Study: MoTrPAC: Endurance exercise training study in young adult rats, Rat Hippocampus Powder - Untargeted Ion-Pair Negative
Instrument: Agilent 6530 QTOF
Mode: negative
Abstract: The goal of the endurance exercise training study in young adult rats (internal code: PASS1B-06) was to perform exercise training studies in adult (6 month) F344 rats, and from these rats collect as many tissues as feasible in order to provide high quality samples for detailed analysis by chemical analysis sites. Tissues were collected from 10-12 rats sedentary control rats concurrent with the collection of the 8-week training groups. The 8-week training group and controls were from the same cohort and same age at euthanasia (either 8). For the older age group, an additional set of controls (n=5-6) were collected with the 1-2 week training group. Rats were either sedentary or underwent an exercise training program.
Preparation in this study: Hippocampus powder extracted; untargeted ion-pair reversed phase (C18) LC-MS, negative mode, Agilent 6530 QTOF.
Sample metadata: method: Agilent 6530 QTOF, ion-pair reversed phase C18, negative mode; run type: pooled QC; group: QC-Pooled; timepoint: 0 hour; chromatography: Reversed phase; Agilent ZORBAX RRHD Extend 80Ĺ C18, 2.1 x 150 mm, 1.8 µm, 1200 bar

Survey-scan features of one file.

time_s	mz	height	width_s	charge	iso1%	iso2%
916	1041.635	1.4e3	6	-	-	-
916	663.371	1.4e3	7	-	-	-
916	769.420	1.4e3	10	-	-	-
916	772.364	1.3e3	5	-	-	-
917	537.256	5.0e3	8	1	34	-
917	534.282	4.3e3	7	-	-	-
917	441.224	4.1e3	6	1	31	-
917	444.198	3.6e3	6	-	-	-
917	528.474	3.5e3	9	1	29	-
917	798.564	2.8e3	5	-	-	-
917	1004.337	2.6e3	9	1	48	-
917	720.405	2.4e3	9	1	58	29
917	652.386	2.3e3	8	1	47	-
917	577.423	2.2e3	6	-	-	-
917	820.517	2.2e3	9	1	45	-
917	523.226	1.8e3	5	-	-	-
917	1032.589	1.7e3	6	1	74	-
917	644.353	1.3e3	14	-	-	-
917	1022.668	1.3e3	4	-	-	-
918	143.991	5.3e3	13	-	-	-
918	527.407	3.4e3	5	1	34	-
918	857.528	3.1e3	5	1	51	-
918	854.553	2.9e3	7	1	67	-
918	394.182	2.8e3	7	-	-	-
918	473.212	2.3e3	6	-	-	-
918	1023.645	2.1e3	6	-	-	-
918	535.296	1.7e3	5	-	-	-
918	664.385	1.7e3	5	-	-	-
918	753.391	1.6e3	10	-	-	-
918	806.502	1.4e3	8	-	-	-
918	951.390	1.3e3	6	-	-	-
918	939.525	1.2e3	12	1	62	-
919	1134.656	6.1e3	7	1	51	26
919	724.301	6.1e3	8	1	30	-
919	540.334	5.1e3	6	1	29	-
919	1131.681	3.8e3	7	1	82	27
919	804.537	3.4e3	5	1	48	-
919	391.209	2.9e3	8	1	40	-
919	806.305	2.7e3	9	1	39	-
919	476.185	1.9e3	8	-	-	-
919	477.392	1.8e3	5	-	-	-
919	479.160	1.5e3	5	-	-	-
919	889.512	1.4e3	6	-	-	-
920	803.330	3.4e3	8	1	43	-
920	807.509	3.3e3	5	1	32	-
920	809.280	3.2e3	11	1	34	-
920	351.220	2.1e3	5	-	-	-
920	570.335	1.8e3	30	-	-	-
920	455.409	1.7e3	4	-	-	-
920	619.314	1.6e3	7	-	-	-
920	891.282	1.6e3	9	-	-	-
920	397.156	1.5e3	11	-	-	-
920	752.397	1.3e3	12	-	-	-
920	888.307	1.3e3	8	-	-	-
921	1067.187	3.6e3	10	1	36	-
921	1152.163	3.2e3	11	1	37	-
921	629.477	3.0e3	4	-	-	-
921	530.305	2.7e3	8	1	42	35
921	800.356	2.0e3	8	1	39	-
921	1067.648	1.8e3	5	-	-	-
921	982.672	1.7e3	6	1	64	-
921	713.400	1.6e3	9	-	-	-
921	894.258	1.5e3	10	-	-	-
921	885.332	1.4e3	8	-	-	-
921	1152.625	1.3e3	5	-	-	-
922	484.363	3.7e3	8	1	36	-
922	321.210	2.8e3	5	-	-	-
922	569.342	2.7e3	7	-	-	-
922	1045.665	2.2e3	7	1	71	-
922	424.343	1.7e3	4	-	-	-
922	608.354	1.7e3	7	-	-	-
922	699.384	1.5e3	9	-	-	-
922	710.423	1.4e3	7	-	-	-
922	714.400	1.4e3	6	1	71	-
922	363.251	1.3e3	8	-	-	-
922	381.247	1.3e3	15	-	-	-
923	973.625	5.5e3	6	1	56	22
923	572.317	3.6e3	10	1	42	-
923	1030.352	3.4e3	8	1	34	-
923	605.479	2.6e3	8	-	-	-
923	645.277	2.5e3	4	-	-	-
923	566.363	2.3e3	7	-	-	-
923	1160.672	2.2e3	5	1	50	-
923	1058.605	2.1e3	8	-	-	-
923	742.272	1.6e3	6	-	-	-
923	683.387	1.4e3	10	-	-	-
923	487.342	1.4e3	8	-	-	-
924	1075.694	5.5e3	6	1	55	22
924	1163.647	5.2e3	8	1	70	19
924	648.249	3.4e3	7	1	27	-
924	818.203	1.8e3	6	-	-	-
924	648.364	1.3e3	19	-	-	-
925	999.641	5.9e3	6	1	58	-
925	750.318	3.8e3	7	1	46	-
925	744.371	2.7e3	8	1	43	-
925	610.312	2.4e3	7	1	39	-
925	1084.618	2.3e3	5	1	58	-
925	1009.228	2.3e3	9	-	-	-
925	655.493	2.2e3	4	-	-	-
925	733.227	2.0e3	7	-	-	-
925	390.313	1.8e3	32	-	-	-
925	835.295	1.7e3	9	1	50	-
925	830.552	1.7e3	5	-	-	-
925	833.524	1.6e3	6	-	-	-
925	829.345	1.5e3	7	-	-	-
925	698.266	1.5e3	6	-	-	-
925	715.368	1.4e3	4	-	-	-
925	537.416	1.3e3	17	-	-	-
925	1186.687	1.3e3	4	1	63	-
925	920.273	1.2e3	4	-	-	-
926	1189.663	5.5e3	6	1	43	21
926	747.342	5.2e3	6	1	22	-
926	613.287	4.7e3	6	1	25	-
926	856.568	3.9e3	6	1	50	-
926	1101.710	3.6e3	6	1	62	-
926	611.427	3.6e3	5	1	39	-
926	566.351	3.3e3	5	1	35	-
926	859.543	3.1e3	6	-	-	-
926	584.205	1.6e3	7	-	-	-
926	832.519	1.3e3	4	-	-	-
926	944.524	1.2e3	9	-	-	-
926	938.567	1.2e3	10	-	-	-
927	630.377	4.8e3	7	1	36	-
927	729.385	3.6e3	7	1	60	-
927	506.324	3.4e3	7	-	-	-
927	395.247	2.9e3	6	-	-	-
927	423.173	2.2e3	7	1	43	-
927	696.379	1.9e3	13	-	-	-
927	941.544	1.5e3	7	1	83	-
928	1008.225	5.3e3	9	-	-	-
928	933.558	4.7e3	5	1	46	-
928	633.352	4.1e3	9	1	37	-
928	499.227	4.0e3	7	-	-	-
928	502.201	3.6e3	7	-	-	-
928	685.443	3.4e3	5	1	47	-
928	1093.201	3.3e3	9	1	37	-
928	930.582	2.7e3	7	1	58	-
928	1178.178	2.5e3	11	1	62	-
928	457.401	2.0e3	5	-	-	-
928	614.401	1.9e3	6	-	-	-
928	505.176	1.9e3	8	-	-	-
928	315.232	1.8e3	4	-	-	-
928	832.320	1.6e3	7	-	-	-
928	587.179	1.5e3	6	-	-	-
928	491.321	1.4e3	19	-	-	-
928	945.515	1.3e3	6	-	-	-
928	821.433	1.3e3	6	-	-	-
929	494.214	5.8e3	6	1	36	-
929	497.188	3.8e3	7	1	41	-
929	688.417	2.9e3	6	-	-	-
929	762.431	2.5e3	5	-	-	-
929	573.242	2.4e3	6	-	-	-
929	255.229	2.4e3	5	-	-	-
929	678.398	2.3e3	13	-	-	-
929	579.192	2.1e3	5	-	-	-
929	759.457	1.8e3	4	-	-	-
929	582.165	1.7e3	4	-	-	-
929	283.264	1.7e3	34	-	-	-
929	1018.537	1.5e3	4	1	68	-
929	509.145	1.4e3	5	-	-	-
930	576.216	3.0e3	4	-	-	-
930	681.369	2.6e3	11	1	57	-
930	413.291	2.4e3	7	-	-	-
930	907.544	1.7e3	5	-	-	-
930	658.220	1.4e3	5	-	-	-
930	949.539	1.3e3	5	-	-	-
930	661.195	1.2e3	4	-	-	-
931	681.323	4.7e3	6	1	33	-
931	769.276	4.3e3	6	1	35	-
931	854.254	2.6e3	5	-	-	-
931	939.229	2.2e3	6	-	-	-
931	725.326	1.9e3	6	-	-	-
931	241.218	1.8e3	5	-	-	-
931	1109.186	1.3e3	4	-	-	-
932	521.262	4.3e3	7	1	30	-
932	654.364	2.5e3	7	-	-	-
932	608.323	2.4e3	5	-	-	-
932	518.287	2.2e3	6	-	-	-
932	567.439	2.0e3	10	-	-	-
932	661.441	1.8e3	4	-	-	-
932	739.437	1.7e3	6	-	-	-
932	483.300	1.3e3	6	-	-	-
932	444.308	1.3e3	5	-	-	-
933	909.558	2.9e3	6	1	56	-
933	762.504	2.6e3	4	-	-	-
933	925.540	2.3e3	5	-	-	-
933	606.240	2.2e3	6	-	-	-
933	979.676	1.8e3	4	-	-	-
933	571.347	1.5e3	6	-	-	-
933	736.405	1.4e3	7	-	-	-
933	776.195	1.3e3	4	-	-	-
934	558.260	5.8e3	7	1	23	-
934	634.220	4.9e3	6	1	27	-
934	883.543	2.3e3	6	-	-	-
934	726.390	2.1e3	6	-	-	-
934	691.216	1.9e3	6	-	-	-
934	643.143	1.8e3	6	-	-	-
934	719.197	1.8e3	5	-	-	-
934	906.582	1.7e3	8	-	-	-
934	799.501	1.7e3	5	-	-	-
934	704.411	1.6e3	13	-	-	-
934	722.172	1.6e3	5	-	-	-
934	555.294	1.5e3	4	-	-	-
934	698.388	1.4e3	9	-	-	-
934	946.148	1.3e3	4	-	-	-
934	593.486	1.3e3	4	-	-	-
934	637.379	1.3e3	8	-	-	-
934	1150.801	1.2e3	4	-	-	-
935	555.191	5.9e3	6	1	32	-
935	799.411	5.0e3	6	1	41	-
935	485.144	4.9e3	7	1	37	43
935	1037.678	3.8e3	4	1	55	-
935	793.460	3.6e3	5	1	60	-
935	558.166	3.6e3	8	1	31	-
935	1040.656	3.3e3	5	1	75	-
935	637.194	3.1e3	7	-	-	-
935	640.169	3.1e3	7	-	-	-
935	782.569	2.8e3	5	-	-	-
935	881.418	2.4e3	7	-	-	-
935	878.443	1.8e3	5	-	-	-
935	707.392	1.6e3	15	-	-	-
935	971.864	1.5e3	7	1	95	50
935	542.324	1.4e3	5	-	-	-
935	708.407	1.4e3	11	-	-	-
936	609.278	4.9e3	6	1	34	-
936	546.282	3.1e3	9	-	-	-
936	716.231	2.7e3	7	-	-	-
936	538.351	1.9e3	6	1	48	-
936	801.213	1.8e3	6	-	-	-
936	1166.690	1.7e3	13	-	-	-
936	609.349	1.6e3	9	-	-	-
936	713.251	1.6e3	7	-	-	-
936	520.312	1.3e3	6	-	-	-
937	407.257	4.0e3	5	1	25	-
937	541.327	2.3e3	8	-	-	-
937	602.515	1.6e3	4	-	-	-
937	561.358	1.4e3	20	-	-	-
937	796.257	1.4e3	7	-	-	-
938	931.678	5.7e3	4	-	-	-
938	873.504	3.2e3	7	1	63	-
938	650.365	2.2e3	12	1	39	-
938	723.381	2.1e3	8	-	-	-
938	812.582	1.8e3	9	-	-	-
938	100.934	1.6e3	12	-	-	-
938	799.239	1.4e3	5	-	-	-
938	939.523	1.4e3	15	-	-	-
938	930.504	1.3e3	7	-	-	-
939	887.187	5.8e3	7	1	24	-
939	130.944	5.4e3	10	-	-	-
939	972.165	4.7e3	9	1	38	-
939	1057.142	3.4e3	8	1	34	-
939	132.924	2.8e3	16	-	-	-
939	772.433	2.6e3	6	1	55	-
939	1142.119	2.6e3	9	1	33	-
939	925.606	2.4e3	6	1	74	-
939	494.329	2.2e3	14	-	-	-
939	989.679	1.7e3	4	-	-	-
939	463.139	1.5e3	6	-	-	-
939	115.921	1.5e3	19	-	-	-
939	957.636	1.3e3	4	-	-	-
940	802.210	6.1e3	9	1	30	-
940	907.677	5.7e3	5	1	67	-
940	568.358	4.3e3	10	1	39	-
940	800.579	4.1e3	10	1	58	-
940	241.218	4.1e3	6	-	-	-
940	571.338	3.9e3	9	-	-	-
940	595.321	3.9e3	6	1	48	-
940	629.281	3.8e3	7	1	41	-
940	774.565	3.5e3	7	1	69	-
940	613.194	2.7e3	8	1	42	-
940	947.580	2.1e3	5	1	71	-
940	534.167	1.9e3	7	-	-	-
940	1032.564	1.9e3	6	1	50	-
940	323.221	1.7e3	7	-	-	-
940	1117.544	1.6e3	6	-	-	-
940	708.309	1.6e3	9	-	-	-
940	689.249	1.5e3	8	-	-	-
940	789.583	1.3e3	4	-	-	-
941	531.191	5.2e3	8	1	22	-
941	748.437	4.3e3	6	1	41	-
941	543.439	3.5e3	6	-	-	-
941	461.144	3.1e3	7	-	-	-
941	849.499	3.0e3	5	1	48	-
941	745.461	2.8e3	7	1	51	-
941	607.245	2.5e3	9	1	40	-
941	965.679	2.5e3	5	1	51	-
941	931.513	2.2e3	10	-	-	-
941	616.169	2.1e3	7	-	-	-
941	784.585	2.0e3	7	-	-	-
941	833.415	1.6e3	5	-	-	-
941	947.865	1.5e3	6	-	-	-
941	299.259	1.4e3	5	-	-	-
941	847.526	1.3e3	6	-	-	-
941	695.196	1.3e3	8	-	-	-
941	912.491	1.3e3	44	-	-	-
941	533.394	1.3e3	7	-	-	-
942	634.337	4.9e3	6	1	33	-
942	609.526	4.9e3	7	1	44	-
942	433.277	4.7e3	6	1	36	-
942	567.344	4.5e3	8	-	-	-
942	610.220	3.4e3	7	1	33	-
942	564.367	3.0e3	9	1	35	-
942	537.321	2.4e3	6	-	-	-
942	714.260	2.2e3	12	1	54	-
942	751.413	2.0e3	6	-	-	-
942	676.385	1.3e3	17	-	-	-
942	701.147	1.2e3	4	-	-	-
943	711.284	2.4e3	10	-	-	-
943	63.993	1.4e3	15	-	-	-
944	631.470	5.0e3	6	1	52	-
944	409.272	2.0e3	7	-	-	-
944	438.298	1.9e3	8	-	-	-
945	411.252	5.3e3	9	1	32	-
945	621.336	4.4e3	6	-	-	-
945	496.230	2.1e3	11	-	-	-
945	802.595	1.6e3	11	-	-	-
945	499.205	1.5e3	12	-	-	-
945	930.514	1.4e3	21	-	-	-
945	439.305	1.3e3	6	-	-	-
945	384.312	1.3e3	6	-	-	-
945	652.381	1.3e3	7	-	-	-
946	480.310	6.1e3	6	-	-	-
946	923.526	2.8e3	16	-	-	-
946	493.255	1.9e3	8	-	-	-
946	713.296	1.3e3	8	-	-	-
946	974.384	1.3e3	5	-	-	-
947	952.403	3.4e3	6	1	43	-
947	755.308	3.1e3	9	1	47	-
947	805.441	2.7e3	6	1	62	38
947	798.273	1.7e3	8	-	-	-
948	543.341	5.8e3	10	-	-	-
948	540.367	4.6e3	9	1	43	-
948	349.237	2.7e3	7	1	35	-
948	584.380	1.9e3	6	-	-	-
948	668.356	1.7e3	7	-	-	-
948	298.157	1.3e3	10	-	-	-
949	352.211	2.8e3	6	-	-	-
949	925.263	2.3e3	7	-	-	-
949	920.545	1.7e3	34	-	-	-
949	771.445	1.6e3	12	-	-	-
949	556.335	1.5e3	7	-	-	-
949	434.215	1.4e3	7	-	-	-
949	431.239	1.3e3	5	-	-	-
949	841.287	1.3e3	6	-	-	-
950	911.764	5.5e3	19	-	-	-
950	377.192	2.0e3	14	-	-	-
950	824.292	1.3e3	6	-	-	-
951	1166.696	4.8e3	17	-	-	-
951	544.292	2.6e3	9	-	-	-
951	312.173	2.5e3	24	-	-	-
951	416.309	1.7e3	6	-	-	-
952	569.358	5.7e3	8	1	40	-
952	472.004	4.8e3	19	-	-	-
952	596.357	3.4e3	11	1	45	-
952	506.326	2.8e3	7	1	42	27
952	598.969	1.9e3	17	-	-	-
952	680.974	1.6e3	16	-	-	-
952	546.317	1.4e3	8	-	-	-
953	996.742	5.1e3	19	-	-	-
953	566.383	4.2e3	9	1	45	-
953	610.374	3.6e3	8	-	-	-
953	611.372	2.7e3	8	1	50	-
954	701.401	3.5e3	7	1	36	-
954	392.975	2.1e3	14	-	-	-
954	480.925	1.3e3	9	-	-	-
954	545.284	1.3e3	46	-	-	-
955	715.416	4.5e3	8	1	57	-
955	486.876	3.9e3	17	-	-	-
955	712.440	2.7e3	8	1	44	-
955	907.529	2.7e3	17	1	72	35
955	698.423	2.4e3	8	1	36	-
955	571.355	2.0e3	8	-	-	-
955	472.232	2.0e3	10	-	-	-
955	905.514	1.7e3	30	-	-	-
955	680.418	1.3e3	10	1	69	-
956	387.252	3.9e3	8	1	36	-
956	390.226	3.9e3	7	-	-	-
956	559.956	1.5e3	13	-	-	-
956	865.485	1.3e3	9	-	-	-
956	601.944	1.3e3	17	-	-	-
956	486.379	1.3e3	10	-	-	-
957	735.243	5.1e3	7	1	30	-
957	820.220	4.2e3	6	1	34	-
957	552.352	3.2e3	8	1	41	-
957	1075.151	2.5e3	8	-	-	-
957	1160.129	1.5e3	7	-	-	-
957	451.285	1.3e3	8	-	-	-
958	283.264	3.3e3	14	-	-	-
958	727.592	2.9e3	32	-	-	-
958	644.317	2.7e3	7	1	48	-
958	905.198	2.6e3	6	1	35	-
958	990.173	2.5e3	6	1	34	-
958	574.333	2.1e3	9	-	-	-
958	726.316	1.6e3	5	-	-	-
958	491.322	1.5e3	5	-	-	-
958	692.414	1.3e3	10	-	-	-
959	1003.673	4.5e3	5	1	54	-
959	562.354	3.6e3	8	1	36	-
959	499.365	1.5e3	12	-	-	-
959	1173.627	1.4e3	5	-	-	-
